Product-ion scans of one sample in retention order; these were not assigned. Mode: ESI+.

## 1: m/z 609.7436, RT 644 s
Peak,mz,Intensity
1,117.0879,242
2,157.1181,177
3,175.1281,287
4,186.1208,305
5,233.1707,234
6,244.1606,274
7,247.2365,266
8,265.2498,652
9,311.2930,950
10,312.2960,199
11,331.2089,302
12,389.2499,478
13,409.2664,187
14,438.2865,225
15,447.2862,676
16,505.3329,494
17,506.3352,261
18,563.3724,333
19,564.3795,188
20,606.5362,308
21,607.5381,221
22,609.7479,999

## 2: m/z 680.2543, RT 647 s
Peak,mz,Intensity
1,283.2602,92
2,284.2668,30
3,337.1033,408
4,338.1050,73
5,365.1338,999
6,366.1380,210
7,367.1409,35

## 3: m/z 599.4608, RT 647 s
Peak,mz,Intensity
1,109.0985,60
2,117.0900,45
3,125.1296,44
4,167.1034,44
5,195.0967,125
6,196.0992,99
7,265.2471,70
8,277.1703,46
9,299.1960,101
10,317.1707,999
11,317.2036,697
12,318.2034,149
13,319.1824,48
14,319.2216,88
15,321.2375,46
16,327.2239,163
17,345.2331,557
18,346.2332,52
19,365.1389,54
20,505.3332,46
21,563.3748,49
22,599.4604,559

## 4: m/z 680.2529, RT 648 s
Peak,mz,Intensity
1,283.2603,119
2,284.2651,28
3,337.1023,451
4,338.1065,94
5,365.1335,999
6,366.1376,256
7,367.1396,38

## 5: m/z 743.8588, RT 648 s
Peak,mz,Intensity
1,115.0712,190
2,117.0856,545
3,157.1192,350
4,175.1302,569
5,186.1203,428
6,233.1728,812
7,244.1607,220
8,273.1841,238
9,302.2033,218
10,309.2766,999
11,380.2455,235
12,389.2505,304
13,438.2817,236
14,447.2913,444
15,505.3325,438
16,562.5148,192
17,563.3735,252
18,621.4157,332
19,622.4248,167
20,679.4590,292
21,699.4937,249
22,737.4984,270

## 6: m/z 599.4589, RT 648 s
Peak,mz,Intensity
1,125.0937,57
2,139.0722,57
3,167.1001,116
4,183.0942,105
5,184.1035,61
6,195.0976,133
7,283.1501,88
8,300.1975,66
9,317.1696,999
10,318.1763,119
11,318.2089,139
12,319.2087,101
13,321.2389,81
14,327.2246,108
15,331.2116,99
16,337.1015,73
17,345.2029,85
18,345.2372,315
19,346.2441,53
20,346.2643,71
21,365.1250,80
22,599.4615,304

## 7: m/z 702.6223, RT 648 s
Peak,mz,Intensity
1,121.0958,39
2,124.0840,81
3,133.0835,73
4,209.1263,49
5,264.2637,51
6,271.2627,61
7,309.2762,999
8,309.3305,39
9,310.2802,379
10,311.2790,50
11,365.1336,481
12,387.2498,61
13,417.2195,77
14,419.2465,39
15,430.3333,45
16,499.3732,89
17,699.4752,49
18,699.5180,61
19,699.5538,94
20,700.4630,71
21,700.5248,47
22,700.5521,57

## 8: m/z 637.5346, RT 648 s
Peak,mz,Intensity
1,145.0961,51
2,147.1140,37
3,183.1039,39
4,183.1359,43
5,210.1315,39
6,217.1154,76
7,239.1250,111
8,247.2459,60
9,266.2634,42
10,269.1342,58
11,284.2652,48
12,325.1996,201
13,327.2265,127
14,337.1001,293
15,355.2654,75
16,409.2610,67
17,499.3776,83
18,577.4932,39
19,599.4583,87
20,600.4655,41
21,635.5229,184
22,637.5309,999

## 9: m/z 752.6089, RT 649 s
Peak,mz,Intensity
1,97.1028,48
2,135.1142,54
3,161.1280,43
4,217.1828,43
5,235.2018,42
6,263.9474,41
7,310.2784,110
8,341.2015,41
9,345.2442,59
10,411.3593,52
11,425.3777,44
12,442.2663,44
13,465.3237,64
14,485.3191,49
15,571.0568,43
16,601.5045,53
17,603.4524,44
18,737.4984,54
19,749.5500,87
20,749.5950,106
21,750.6063,65
22,752.6104,999

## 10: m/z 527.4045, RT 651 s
Peak,mz,Intensity
1,133.0851,71
2,135.0748,56
3,149.1281,62
4,158.9606,97
5,167.1379,78
6,168.9968,95
7,171.0719,76
8,181.0606,51
9,235.2140,59
10,238.1466,74
11,240.1377,55
12,243.1313,999
13,244.1295,89
14,244.1500,78
15,273.1421,74
16,302.2722,53
17,386.3055,60
18,390.2536,57
19,409.3394,65
20,525.1915,63
21,525.4371,81
22,527.4011,650

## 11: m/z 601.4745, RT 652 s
Peak,mz,Intensity
1,145.0989,46
2,151.1061,65
3,167.1015,43
4,261.1022,62
5,282.2203,42
6,317.1703,999
7,318.1752,77
8,319.1915,302
9,319.2239,265
10,320.1791,42
11,320.2240,125
12,321.2463,84
13,327.2249,42
14,345.2307,122
15,365.1333,173
16,366.1362,121
17,397.3808,50
18,411.3605,700
19,412.3636,438
20,413.3678,53
21,599.4738,80
22,601.4758,674

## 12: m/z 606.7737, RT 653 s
Peak,mz,Intensity
1,117.0872,434
2,175.1327,331
3,211.0910,348
4,215.1259,235
5,233.1688,274
6,311.2934,877
7,313.1947,317
8,319.1837,453
9,320.1864,241
10,323.2590,255
11,337.0971,270
12,365.1335,436
13,366.1316,227
14,389.2497,440
15,398.3827,196
16,438.2836,182
17,447.2898,404
18,448.2816,195
19,563.3714,291
20,603.4896,999
21,604.4680,829
22,604.4988,784

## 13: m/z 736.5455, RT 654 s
Peak,mz,Intensity
1,108.0809,132
2,115.0733,335
3,117.0887,215
4,137.1084,148
5,157.1161,149
6,173.1126,105
7,175.1306,311
8,233.1748,340
9,262.2520,183
10,389.2509,112
11,407.2978,120
12,454.2904,615
13,455.3004,204
14,505.3350,344
15,563.3832,121
16,564.3731,113
17,621.4253,172
18,699.4698,129
19,733.5610,149
20,733.5954,189
21,734.5306,362
22,736.5504,999

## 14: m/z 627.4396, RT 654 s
Peak,mz,Intensity
1,115.0687,325
2,175.1271,850
3,186.1189,323
4,215.1423,319
5,233.0723,870
6,233.1668,431
7,273.1849,357
8,277.2172,447
9,291.2178,590
10,297.2329,335
11,345.2097,410
12,389.2469,554
13,407.3628,335
14,447.2946,694
15,487.3415,311
16,503.3227,376
17,505.3273,572
18,506.3457,349
19,563.3752,327
20,621.4258,357
21,624.4618,308
22,625.4747,999

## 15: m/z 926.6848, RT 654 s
Peak,mz,Intensity
1,115.0710,388
2,117.0886,994
3,157.1191,449
4,175.1300,631
5,215.1466,298
6,233.1753,999
7,273.1814,441
8,273.2032,280
9,291.2130,279
10,293.6994,284
11,309.2251,396
12,337.1020,470
13,367.2661,248
14,407.2896,307
15,615.5342,611
16,679.4677,278
17,737.4985,357
18,922.0135,244
19,923.0062,333
20,923.6826,381
21,924.7297,294
22,926.6840,601

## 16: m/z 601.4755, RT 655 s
Peak,mz,Intensity
1,83.0833,61
2,222.0827,80
3,279.2237,65
4,287.2211,74
5,315.1518,91
6,317.1679,999
7,318.1720,145
8,319.1847,931
9,319.2228,628
10,320.1876,61
11,320.2286,148
12,321.1975,82
13,321.2370,408
14,323.2549,220
15,343.2279,85
16,365.1340,228
17,366.1376,95
18,397.3799,88
19,411.3615,305
20,412.3610,116
21,599.4601,143
22,601.4763,943

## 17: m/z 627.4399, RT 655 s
Peak,mz,Intensity
1,157.1185,221
2,175.1308,685
3,186.1229,292
4,233.0684,394
5,233.1742,433
6,280.2274,250
7,291.2195,249
8,302.2089,254
9,313.1989,239
10,337.0984,460
11,345.1986,218
12,371.2366,372
13,389.2447,420
14,390.2518,245
15,409.2611,636
16,447.2920,859
17,503.3240,239
18,505.3327,503
19,506.3358,396
20,563.3788,572
21,621.4169,340
22,625.4771,999

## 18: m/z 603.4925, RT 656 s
Peak,mz,Intensity
1,121.0995,67
2,189.1562,42
3,211.0945,53
4,261.1060,90
5,307.1864,91
6,317.1686,325
7,318.1750,92
8,319.1852,975
9,319.2237,264
10,320.1917,147
11,321.2368,226
12,322.2452,54
13,323.1923,54
14,323.2539,259
15,324.2529,81
16,333.2693,55
17,349.2368,43
18,365.1340,357
19,366.1421,51
20,412.3583,56
21,601.4775,444
22,603.4934,999

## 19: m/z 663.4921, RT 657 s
Peak,mz,Intensity
1,95.0783,33
2,106.0459,53
3,121.0965,53
4,169.1046,39
5,227.1226,38
6,251.1293,38
7,294.2363,33
8,309.2785,59
9,325.1958,34
10,334.2359,53
11,341.2049,65
12,345.2372,33
13,346.2369,37
14,365.1537,59
15,376.3431,36
16,385.2310,36
17,421.2699,64
18,576.4589,187
19,660.4954,50
20,661.4100,45
21,661.4916,121
22,663.4921,999

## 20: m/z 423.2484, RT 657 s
Peak,mz,Intensity
1,89.0593,61
2,121.0961,40
3,134.9806,389
4,152.9896,424
5,162.9743,322
6,163.0973,49
7,180.9877,999
8,181.9843,42
9,241.2625,54
10,366.1293,59

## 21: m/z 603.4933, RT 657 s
Peak,mz,Intensity
1,97.0698,28
2,111.1167,31
3,133.1007,18
4,163.1146,18
5,211.0925,29
6,261.1201,22
7,263.2344,20
8,303.2209,22
9,317.1727,155
10,319.1855,598
11,320.1874,133
12,321.2386,163
13,322.2432,47
14,323.2549,265
15,324.2550,50
16,337.1053,33
17,365.1342,224
18,366.1444,39
19,367.1486,19
20,397.3823,19
21,601.4760,206
22,603.4944,999

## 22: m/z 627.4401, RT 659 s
Peak,mz,Intensity
1,115.0716,212
2,117.0872,355
3,157.1180,345
4,175.1290,787
5,186.1192,334
6,233.1715,999
7,244.1628,206
8,291.2146,268
9,331.2079,215
10,343.2214,180
11,380.2458,239
12,389.2429,652
13,447.2888,717
14,467.3065,224
15,487.3265,176
16,505.3322,709
17,525.3434,190
18,563.3722,572
19,564.3810,288
20,621.4181,837
21,625.4772,851
22,627.4388,187

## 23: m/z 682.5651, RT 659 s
Peak,mz,Intensity
1,337.1013,461
2,338.1051,143
3,339.1063,24
4,365.1324,999
5,366.1367,447
6,367.1377,46
7,682.5660,293

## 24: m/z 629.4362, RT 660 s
Peak,mz,Intensity
1,99.0759,148
2,117.0849,139
3,175.1310,174
4,186.1218,213
5,233.1712,326
6,283.2596,999
7,291.2158,176
8,313.1953,161
9,331.2039,149
10,380.2422,195
11,389.2481,487
12,409.2623,162
13,447.2888,401
14,467.3062,180
15,505.3360,254
16,563.3727,313
17,621.4122,221
18,622.4174,219
19,626.4778,186
20,627.4340,277
21,627.4861,343
22,629.4341,582

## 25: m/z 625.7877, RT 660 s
Peak,mz,Intensity
1,99.0765,217
2,115.0707,409
3,117.0879,592
4,157.1184,721
5,175.1306,587
6,186.1176,410
7,215.1401,358
8,233.1723,876
9,291.2142,440
10,331.2058,275
11,371.2439,275
12,389.2503,999
13,409.2644,254
14,438.2865,347
15,447.2889,835
16,448.2976,296
17,467.3039,272
18,503.3167,216
19,505.3325,971
20,563.3748,810
21,621.4126,609
22,622.4243,396

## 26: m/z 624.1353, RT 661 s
Peak,mz,Intensity
1,115.0702,485
2,117.0858,638
3,157.1200,415
4,175.1301,999
5,186.1182,340
6,233.1715,852
7,244.1643,292
8,291.2114,309
9,302.2055,315
10,331.2059,235
11,343.2232,224
12,371.2428,256
13,389.2520,623
14,438.2987,233
15,447.2893,710
16,467.3085,334
17,505.3368,969
18,506.3370,345
19,563.3717,463
20,564.3806,275
21,621.4183,650
22,622.4226,340

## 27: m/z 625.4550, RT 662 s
Peak,mz,Intensity
1,108.0802,222
2,115.0712,280
3,117.0872,999
4,137.1038,239
5,157.1194,458
6,175.1296,706
7,186.1208,610
8,233.1714,695
9,273.1799,269
10,291.2162,348
11,331.2068,301
12,389.2502,819
13,409.2659,290
14,447.2909,871
15,448.2996,284
16,496.3266,195
17,505.3311,735
18,506.3353,226
19,563.3765,740
20,564.3843,273
21,621.4190,762
22,622.4172,240

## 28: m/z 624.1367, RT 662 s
Peak,mz,Intensity
1,115.0710,307
2,117.0873,604
3,137.1015,296
4,157.1182,626
5,175.1298,947
6,186.1233,247
7,233.1721,779
8,234.1724,255
9,273.1851,305
10,291.2159,596
11,313.1962,265
12,389.2479,777
13,390.2548,242
14,438.2854,340
15,447.2885,914
16,448.2879,329
17,467.3076,247
18,505.3315,999
19,563.3718,835
20,621.4194,554
21,621.4852,241
22,622.4183,285

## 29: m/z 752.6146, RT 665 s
Peak,mz,Intensity
1,89.0550,68
2,97.0628,73
3,135.1151,109
4,165.0854,73
5,172.1147,67
6,191.1043,67
7,227.1992,573
8,228.2052,105
9,283.2613,121
10,291.2272,87
11,339.2275,68
12,411.3553,78
13,443.2809,67
14,591.3636,75
15,613.4711,80
16,615.5266,140
17,617.4382,94
18,619.5309,69
19,621.4385,85
20,683.3701,96
21,750.6003,80
22,752.6102,999

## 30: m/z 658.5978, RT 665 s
Peak,mz,Intensity
1,117.0895,45
2,124.0794,49
3,162.0977,42
4,208.1436,43
5,215.1834,41
6,241.1559,40
7,245.2284,47
8,287.1098,40
9,309.2743,999
10,310.2813,248
11,311.2692,43
12,319.1874,90
13,337.0996,61
14,341.2141,60
15,345.2441,283
16,373.2348,62
17,389.2222,68
18,403.2441,175
19,404.2411,46
20,622.4203,41
21,625.4499,43
22,656.5054,83

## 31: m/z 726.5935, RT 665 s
Peak,mz,Intensity
1,115.1067,73
2,125.0904,132
3,151.1104,93
4,153.1081,75
5,158.1225,77
6,163.0738,66
7,163.1446,74
8,167.0995,70
9,222.0862,73
10,224.1370,71
11,233.1670,83
12,235.1380,76
13,261.1049,82
14,284.2656,142
15,285.2788,67
16,299.1888,87
17,398.3996,69
18,409.2694,93
19,471.3326,74
20,723.5605,208
21,724.5648,168
22,726.5928,999

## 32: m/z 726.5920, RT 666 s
Peak,mz,Intensity
1,83.0814,118
2,137.0922,80
3,142.0546,71
4,163.0718,78
5,170.0980,68
6,215.1748,76
7,262.2485,129
8,263.2570,102
9,270.1785,78
10,283.2576,171
11,311.2935,70
12,313.2777,75
13,397.3747,107
14,431.2717,69
15,437.7850,92
16,445.2466,85
17,487.3496,87
18,543.3732,74
19,672.4410,70
20,723.5673,336
21,724.5726,328
22,726.5950,999

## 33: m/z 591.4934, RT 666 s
Peak,mz,Intensity
1,111.1079,55
2,189.1272,58
3,205.2102,55
4,247.2393,95
5,251.1215,108
6,261.1433,67
7,263.9545,48
8,277.1421,57
9,283.2639,93
10,305.1695,132
11,309.2367,83
12,310.2424,82
13,321.2315,65
14,323.2519,197
15,324.2505,52
16,333.2769,128
17,337.1066,87
18,393.0174,54
19,588.5605,111
20,589.4402,115
21,589.5161,234
22,591.4941,999

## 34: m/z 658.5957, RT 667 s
Peak,mz,Intensity
1,131.0753,44
2,173.0905,42
3,226.9536,42
4,277.2082,39
5,284.2545,40
6,309.2775,999
7,310.2816,376
8,311.2869,42
9,319.1842,118
10,319.2163,46
11,337.1001,37
12,339.1182,37
13,345.2358,125
14,346.2047,45
15,346.2432,44
16,368.2423,40
17,401.2285,50
18,403.2390,147
19,655.4797,60
20,655.5316,39
21,655.9536,35
22,656.5049,64

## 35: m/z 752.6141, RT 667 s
Peak,mz,Intensity
1,131.0604,61
2,173.1369,65
3,175.1398,113
4,186.1261,62
5,193.1387,65
6,227.1997,140
7,271.1925,61
8,283.2642,124
9,284.2685,84
10,291.1956,65
11,337.1065,65
12,462.3885,61
13,555.3964,60
14,613.4778,170
15,616.5322,69
16,749.5835,103
17,749.6404,65
18,750.5327,98
19,750.5639,133
20,750.6356,100
21,750.8268,67
22,752.6125,999

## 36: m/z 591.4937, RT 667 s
Peak,mz,Intensity
1,135.1216,24
2,177.1625,37
3,247.2410,35
4,251.0922,28
5,266.2499,26
6,277.1385,36
7,277.1666,25
8,279.1498,38
9,283.2564,72
10,284.2637,80
11,305.1753,77
12,309.2390,241
13,323.2552,241
14,323.3774,23
15,324.2578,95
16,365.1014,33
17,463.2780,24
18,588.5470,42
19,589.3873,34
20,589.4457,98
21,589.5042,118
22,591.4966,999

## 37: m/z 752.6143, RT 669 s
Peak,mz,Intensity
1,117.0882,146
2,175.1345,77
3,227.1954,776
4,227.2254,76
5,228.1997,230
6,279.2392,66
7,283.2604,68
8,310.2841,103
9,331.2194,117
10,345.2365,104
11,365.1375,68
12,379.2388,68
13,413.3010,80
14,469.2874,150
15,501.9760,67
16,533.3311,93
17,563.3842,87
18,613.4755,181
19,748.5574,86
20,749.5498,114
21,749.5903,149
22,752.6075,999

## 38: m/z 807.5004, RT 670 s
Peak,mz,Intensity
1,177.1052,23
2,283.2598,21
3,337.1010,290
4,338.1052,30
5,381.2553,30
6,493.3855,999
7,494.3866,338
8,495.3948,47
9,509.4032,22
10,803.5428,24
11,803.8674,26

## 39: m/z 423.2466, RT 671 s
Peak,mz,Intensity
1,134.9867,106
2,137.1266,93
3,149.1279,72
4,152.9901,999
5,162.9737,540
6,171.0014,70
7,180.9859,844
8,181.9937,98
9,184.1174,80
10,185.1269,90
11,198.9978,126
12,217.0751,67
13,223.0915,63
14,262.2521,64
15,278.1498,62
16,287.1625,76
17,295.2487,55
18,319.1539,80
19,321.1742,99
20,390.3784,103
21,391.3792,62
22,403.3882,83

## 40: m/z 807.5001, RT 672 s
Peak,mz,Intensity
1,283.2601,34
2,309.2762,27
3,337.0999,273
4,338.1017,44
5,381.2575,56
6,493.3825,999
7,494.3883,271
8,495.3947,41
9,803.5406,31

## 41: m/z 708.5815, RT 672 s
Peak,mz,Intensity
1,227.1955,58
2,365.1324,999
3,366.1349,208
4,708.5779,276

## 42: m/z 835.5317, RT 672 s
Peak,mz,Intensity
1,117.0855,139
2,166.1277,45
3,209.1500,48
4,233.1718,199
5,303.1866,38
6,307.2607,62
7,309.2705,87
8,310.2748,39
9,365.1349,565
10,366.1339,69
11,389.2447,42
12,419.2467,79
13,447.2856,46
14,493.3857,999
15,494.3849,221
16,547.4070,39
17,621.4099,67
18,699.4936,64
19,700.5059,54
20,737.4963,49
21,831.6684,56
22,833.7026,96

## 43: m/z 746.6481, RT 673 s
Peak,mz,Intensity
1,175.1290,69
2,244.1603,59
3,309.2763,999
4,310.2757,180
5,325.2067,173
6,389.2408,94
7,409.2598,63
8,419.2543,60
9,438.2850,60
10,447.2864,103
11,467.3044,60
12,467.8138,57
13,496.3344,67
14,505.3314,99
15,554.3667,68
16,554.8685,57
17,679.4523,84
18,737.4979,120
19,738.5009,59
20,744.8429,377
21,745.1188,60
22,746.6493,81

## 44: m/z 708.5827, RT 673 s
Peak,mz,Intensity
1,227.1970,69
2,365.1335,999
3,366.1394,101
4,708.5840,245

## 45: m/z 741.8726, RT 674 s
Peak,mz,Intensity
1,115.0720,197
2,117.0866,999
3,157.1178,381
4,175.1308,908
5,186.1220,258
6,215.1616,172
7,233.1734,550
8,244.1634,276
9,291.2131,172
10,309.2775,194
11,367.2682,211
12,389.2602,195
13,409.2625,235
14,447.2938,482
15,467.3029,274
16,496.3271,238
17,505.3323,768
18,621.4178,275
19,679.4562,252
20,737.4987,363
21,738.5027,184
22,739.5881,342

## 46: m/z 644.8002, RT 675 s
Peak,mz,Intensity
1,115.0702,266
2,117.0880,339
3,175.1294,583
4,185.1190,213
5,186.1155,306
6,233.1757,156
7,255.2298,171
8,333.2646,162
9,389.2542,222
10,397.3817,171
11,409.2574,172
12,445.2708,151
13,447.2869,247
14,496.3383,129
15,503.3100,136
16,505.3307,221
17,563.3680,156
18,578.5106,134
19,621.4146,224
20,622.4310,164
21,641.5403,166
22,642.6261,999

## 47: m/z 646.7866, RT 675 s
Peak,mz,Intensity
1,115.0674,42
2,157.1157,46
3,175.1316,53
4,233.1670,42
5,329.1905,33
6,337.1025,999
7,342.7158,34
8,369.2586,35
9,389.2485,67
10,429.2729,35
11,447.2823,41
12,467.8134,39
13,496.3306,79
14,505.3293,137
15,563.3804,43
16,621.4158,71
17,643.4865,50
18,643.5525,60
19,643.6197,42
20,644.4832,84
21,644.5660,81
22,644.6232,74

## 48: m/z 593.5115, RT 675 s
Peak,mz,Intensity
1,123.0756,70
2,139.1071,74
3,149.0883,79
4,162.9740,66
5,163.1397,64
6,177.1619,89
7,180.9875,80
8,199.1714,101
9,218.9144,64
10,247.2370,98
11,253.8721,78
12,265.2457,66
13,278.1521,72
14,295.2349,69
15,305.1698,70
16,309.2404,118
17,311.2909,235
18,365.1315,118
19,474.7955,68
20,591.4496,177
21,591.4949,394
22,593.5063,999

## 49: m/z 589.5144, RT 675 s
Peak,mz,Intensity
1,87.0336,92
2,107.0814,111
3,121.0993,92
4,189.1255,73
5,216.9191,81
6,227.1764,78
7,264.2638,84
8,279.1120,127
9,282.2749,191
10,283.2579,999
11,284.2606,189
12,303.1926,108
13,303.2352,79
14,309.2319,90
15,331.2859,75
16,337.0983,98
17,340.2751,89
18,349.1754,80
19,470.5350,79
20,587.5020,347
21,587.5479,132
22,589.5095,265

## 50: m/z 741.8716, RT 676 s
Peak,mz,Intensity
1,115.0707,224
2,117.0855,314
3,157.1163,479
4,175.1296,999
5,186.1187,209
6,233.1731,866
7,244.1616,241
8,273.1829,261
9,291.2155,279
10,309.2783,318
11,389.2514,260
12,398.2741,180
13,438.2857,264
14,447.2915,264
15,467.3056,273
16,505.3340,486
17,525.3531,180
18,563.3680,310
19,621.4167,583
20,679.4603,303
21,737.5095,303
22,739.5800,418

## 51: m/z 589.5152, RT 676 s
Peak,mz,Intensity
1,189.1586,62
2,193.1289,64
3,202.1234,75
4,249.2147,61
5,250.2473,64
6,263.1201,74
7,282.2647,69
8,283.2263,138
9,283.2594,999
10,283.3170,76
11,303.1917,108
12,306.2289,82
13,307.1975,69
14,307.3167,70
15,311.2623,68
16,321.2375,79
17,333.1906,75
18,337.1057,224
19,574.4617,64
20,586.4870,63
21,587.4979,355
22,589.5128,364

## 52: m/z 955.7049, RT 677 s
Peak,mz,Intensity
1,117.0873,392
2,157.1190,888
3,175.1288,886
4,233.1711,999
5,235.1530,323
6,251.1801,363
7,271.2080,426
8,273.1978,320
9,291.2120,801
10,309.2211,378
11,337.0999,611
12,365.1371,922
13,366.1414,416
14,367.2599,366
15,416.3224,426
16,447.2945,395
17,465.3359,390
18,505.8460,489
19,953.6667,376
20,953.7204,390
21,954.1444,340
22,955.7081,782

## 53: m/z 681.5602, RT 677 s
Peak,mz,Intensity
1,243.0982,30
2,284.2654,27
3,337.1018,486
4,338.1079,86
5,339.1082,24
6,361.2370,28
7,365.1342,999
8,366.1357,199
9,367.1421,54
10,401.2303,35
11,681.5635,339

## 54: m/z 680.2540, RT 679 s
Peak,mz,Intensity
1,283.2590,103
2,284.2621,41
3,337.1024,444
4,338.1082,94
5,365.1345,999
6,366.1366,221
7,367.1404,32

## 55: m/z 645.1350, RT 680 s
Peak,mz,Intensity
1,115.0710,232
2,117.0873,601
3,157.1189,208
4,175.1287,529
5,233.1719,550
6,273.1838,258
7,291.2127,292
8,313.1976,194
9,337.1028,226
10,389.2473,331
11,409.2686,179
12,445.2681,219
13,447.2909,539
14,448.2944,298
15,503.3176,194
16,505.3347,503
17,563.3761,270
18,621.4227,322
19,642.6273,999
20,643.4830,359
21,643.5649,316
22,643.6330,350

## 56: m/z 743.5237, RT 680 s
Peak,mz,Intensity
1,99.0802,298
2,117.0869,737
3,157.1185,414
4,175.1301,981
5,186.1206,616
6,233.1707,659
7,244.1597,321
8,273.1809,398
9,291.2138,450
10,309.2177,387
11,309.2748,999
12,389.2498,511
13,409.2689,277
14,447.2896,494
15,505.3329,565
16,563.3730,662
17,621.4197,539
18,679.4690,736
19,680.4765,411
20,737.5025,442
21,740.5843,281
22,741.5333,421

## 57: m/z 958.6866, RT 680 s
Peak,mz,Intensity
1,115.0731,102
2,117.0879,232
3,157.1174,262
4,159.1341,178
5,175.1302,285
6,186.1221,159
7,215.1404,281
8,233.1739,250
9,270.7078,129
10,273.1814,151
11,291.2123,179
12,360.2505,136
13,365.1341,211
14,407.3057,118
15,505.3398,166
16,621.4293,100
17,680.4719,100
18,955.7155,207
19,956.2072,266
20,956.7106,215
21,957.1262,139
22,958.6869,999

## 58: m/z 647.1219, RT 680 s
Peak,mz,Intensity
1,117.0868,100
2,157.1171,40
3,175.1319,85
4,185.1161,39
5,186.1207,42
6,233.1708,131
7,291.2140,45
8,331.2075,66
9,337.1027,999
10,389.2485,79
11,409.2634,44
12,409.7649,33
13,438.2835,61
14,445.2744,35
15,447.2886,153
16,467.8103,45
17,503.3162,47
18,505.3349,107
19,563.3738,67
20,564.3829,33
21,621.4096,95
22,644.6425,39

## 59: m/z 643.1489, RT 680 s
Peak,mz,Intensity
1,117.0876,610
2,157.1187,233
3,175.1301,479
4,215.1481,187
5,231.1587,205
6,233.0688,210
7,233.1713,999
8,244.1662,178
9,291.2149,338
10,331.2072,183
11,337.1054,232
12,371.2386,301
13,389.2462,372
14,445.2741,188
15,447.2896,706
16,467.3081,219
17,505.3299,613
18,506.3363,213
19,563.3792,368
20,621.4140,417
21,639.5447,347
22,641.4910,191

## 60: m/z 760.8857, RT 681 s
Peak,mz,Intensity
1,97.0601,119
2,117.0852,280
3,157.1198,160
4,159.1292,148
5,175.1302,172
6,184.0707,999
7,215.1613,120
8,233.1711,269
9,244.1615,139
10,291.2152,110
11,305.8682,98
12,313.1852,98
13,380.2425,139
14,409.2623,129
15,427.2982,113
16,445.2323,483
17,446.2357,131
18,446.8078,97
19,447.3050,215
20,505.3332,103
21,625.4242,111
22,758.5717,524

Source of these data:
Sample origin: Homo sapiens
Mass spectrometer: maXis
Study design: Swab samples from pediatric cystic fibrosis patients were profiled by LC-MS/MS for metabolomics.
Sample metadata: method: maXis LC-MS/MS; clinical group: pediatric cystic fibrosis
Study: Pediatric CF samples
Tags: Cystic fibrosis, pediatric
